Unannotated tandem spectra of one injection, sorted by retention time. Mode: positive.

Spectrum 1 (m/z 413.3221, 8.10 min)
<peaks>
163.0174 0.03
184.0723 0.03
311.2907 0.05
319.1965 0.04
337.2057 0.15
355.2181 0.03
413.3224 1.00
</peaks>

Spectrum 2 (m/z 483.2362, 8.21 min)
<peaks>
85.0296 0.33
142.9375 0.62
144.0990 0.03
329.2369 0.03
341.3093 0.03
480.5443 0.06
483.2362 1.00
</peaks>

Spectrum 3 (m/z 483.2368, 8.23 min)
<peaks>
85.0302 0.36
142.9380 0.89
144.1036 0.05
144.9353 0.04
160.9476 0.05
283.1880 0.03
423.3516 0.04
480.5546 0.07
481.5492 0.04
483.2374 1.00
</peaks>

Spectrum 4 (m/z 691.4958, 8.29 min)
<peaks>
184.0727 0.52
185.0770 0.03
549.4865 0.10
550.4896 0.04
689.4858 0.02
691.4973 1.00
</peaks>

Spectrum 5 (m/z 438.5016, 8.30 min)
<peaks>
242.2867 0.03
438.5042 1.00
</peaks>

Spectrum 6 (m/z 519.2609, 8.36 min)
<peaks>
184.0688 0.01
362.2596 0.01
363.1785 0.01
371.2619 0.01
380.2733 0.01
515.3997 0.01
516.3959 0.21
517.3983 0.08
519.2609 1.00
</peaks>

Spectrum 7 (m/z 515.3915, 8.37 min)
<peaks>
239.2386 0.01
307.1077 0.01
363.1772 0.01
512.2830 0.01
515.3908 1.00
</peaks>

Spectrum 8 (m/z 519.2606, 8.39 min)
<peaks>
184.0718 0.01
251.1385 0.01
371.2563 0.01
380.2750 0.01
515.3887 0.02
516.3945 0.13
517.3936 0.04
519.2605 1.00
</peaks>

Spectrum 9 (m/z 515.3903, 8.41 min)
<peaks>
184.0736 0.05
513.2991 0.03
515.3911 1.00
</peaks>

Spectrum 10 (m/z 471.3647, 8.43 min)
<peaks>
251.0436 0.16
307.1093 0.18
363.1705 0.20
469.3308 0.07
471.3656 1.00
</peaks>

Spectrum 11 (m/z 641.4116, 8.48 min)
<peaks>
283.2614 0.02
556.3561 0.02
638.4359 0.03
639.3899 0.23
641.4128 1.00
</peaks>

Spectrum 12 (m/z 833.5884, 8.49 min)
<peaks>
146.9815 0.52
184.0726 1.00
649.5162 0.43
650.5203 0.17
651.5298 0.16
773.5104 0.40
774.5115 0.16
775.5245 0.16
830.5621 0.15
833.5906 0.34
</peaks>

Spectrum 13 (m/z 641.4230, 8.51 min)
<peaks>
117.0961 0.02
283.2636 0.03
311.2951 0.03
638.3502 0.02
638.3978 0.02
639.3921 0.20
641.4240 1.00
</peaks>

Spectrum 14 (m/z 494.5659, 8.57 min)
<peaks>
184.0733 0.04
242.2862 0.02
423.3458 0.11
424.3456 0.05
441.2166 0.03
494.5665 1.00
</peaks>

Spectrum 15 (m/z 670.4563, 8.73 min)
<peaks>
184.0716 0.03
283.2616 0.15
284.2655 0.03
311.2569 0.11
311.2913 0.12
312.2960 0.02
667.4177 0.05
668.4316 0.02
668.6170 0.07
670.4580 1.00
</peaks>

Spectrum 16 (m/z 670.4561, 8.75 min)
<peaks>
184.0725 0.02
283.2646 0.13
284.2669 0.03
311.2603 0.12
311.2922 0.14
312.2961 0.06
667.4207 0.03
668.6225 0.06
670.4583 1.00
</peaks>

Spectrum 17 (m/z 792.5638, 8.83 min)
<peaks>
146.9813 0.17
184.0724 1.00
185.0753 0.09
604.5377 0.08
605.5490 0.29
606.5519 0.12
651.5343 0.33
652.5375 0.15
733.5126 0.13
734.5168 0.07
</peaks>

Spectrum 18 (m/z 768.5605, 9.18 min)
<peaks>
146.9813 0.23
184.0721 1.00
185.0760 0.07
561.5238 0.08
627.5335 0.26
628.5372 0.11
707.4980 0.25
708.5002 0.13
709.5157 0.09
766.5731 0.22
</peaks>

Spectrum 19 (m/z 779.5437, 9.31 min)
<peaks>
146.9814 0.46
184.0725 1.00
575.5035 0.12
577.5170 0.06
597.4858 0.25
598.4880 0.09
599.4998 0.12
721.4790 0.25
722.4833 0.11
723.4929 0.14
</peaks>

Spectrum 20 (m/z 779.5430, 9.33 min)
<peaks>
86.0980 0.08
146.9814 0.76
184.0725 1.00
575.5027 0.21
597.4856 0.45
598.4888 0.16
599.4994 0.15
721.4788 0.47
722.4821 0.20
723.4924 0.18
</peaks>

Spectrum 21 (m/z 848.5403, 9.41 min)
<peaks>
146.9807 0.36
184.0724 0.14
597.4866 0.26
721.4783 0.37
722.4832 0.20
723.4930 0.12
780.5534 1.00
781.5558 0.46
782.5656 0.35
783.5721 0.11
</peaks>

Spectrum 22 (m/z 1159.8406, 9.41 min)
<peaks>
146.9809 0.18
184.0719 0.36
597.4829 0.13
721.4771 0.25
723.4919 0.10
758.5699 0.09
780.5531 1.00
781.5567 0.47
782.5673 0.30
783.5759 0.12
</peaks>

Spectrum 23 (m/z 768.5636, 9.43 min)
<peaks>
146.9813 0.28
184.0726 1.00
341.3046 0.12
627.5331 0.45
628.5383 0.19
707.4987 0.20
708.5016 0.09
709.5153 0.12
710.5206 0.05
766.5710 0.17
</peaks>

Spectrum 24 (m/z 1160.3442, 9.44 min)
<peaks>
146.9812 0.21
184.0720 0.39
597.4858 0.14
721.4794 0.26
722.4843 0.10
758.5676 0.11
780.5518 1.00
781.5566 0.43
782.5648 0.42
783.5698 0.16
</peaks>

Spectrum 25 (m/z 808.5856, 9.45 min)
<peaks>
146.9815 0.25
184.0724 1.00
185.0763 0.05
622.4875 0.05
623.5001 0.07
625.5167 0.05
747.4918 0.07
805.5535 0.05
806.5675 0.11
808.5839 0.14
</peaks>

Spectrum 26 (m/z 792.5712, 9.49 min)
<peaks>
120.9659 0.27
146.9812 0.44
164.0078 0.57
184.0723 1.00
605.5504 0.38
627.5342 0.23
649.5167 0.66
650.5210 0.33
747.4934 0.41
790.5381 0.66
</peaks>

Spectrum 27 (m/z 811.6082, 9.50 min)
<peaks>
146.9812 0.11
184.0723 1.00
185.0751 0.06
603.5328 0.03
625.5168 0.06
626.5206 0.03
749.5085 0.06
750.5124 0.03
808.5817 0.12
809.5855 0.07
</peaks>

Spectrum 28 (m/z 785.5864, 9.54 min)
<peaks>
146.9813 0.21
184.0725 1.00
185.0758 0.06
577.5180 0.06
599.4986 0.09
600.5026 0.04
723.4907 0.10
724.4966 0.05
782.5655 0.20
783.5696 0.09
</peaks>

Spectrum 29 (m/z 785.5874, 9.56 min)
<peaks>
146.9816 0.19
184.0723 1.00
185.0755 0.05
577.5168 0.05
599.4989 0.08
600.5032 0.03
723.4918 0.09
724.4961 0.04
782.5649 0.16
783.5699 0.08
</peaks>

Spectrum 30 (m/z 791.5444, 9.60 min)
<peaks>
146.9812 0.36
164.0074 0.57
184.0721 1.00
605.5494 0.28
649.5173 0.68
650.5194 0.30
729.4865 0.27
747.4958 0.38
788.5571 0.24
791.5439 0.25
</peaks>

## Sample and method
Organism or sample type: Mus musculus
Mass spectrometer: impact
Preparation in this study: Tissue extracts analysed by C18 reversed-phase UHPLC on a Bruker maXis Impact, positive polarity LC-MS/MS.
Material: cervix
Method: C18 RP-UHPLC positive maXis Impact
Treatment: GBS colonization
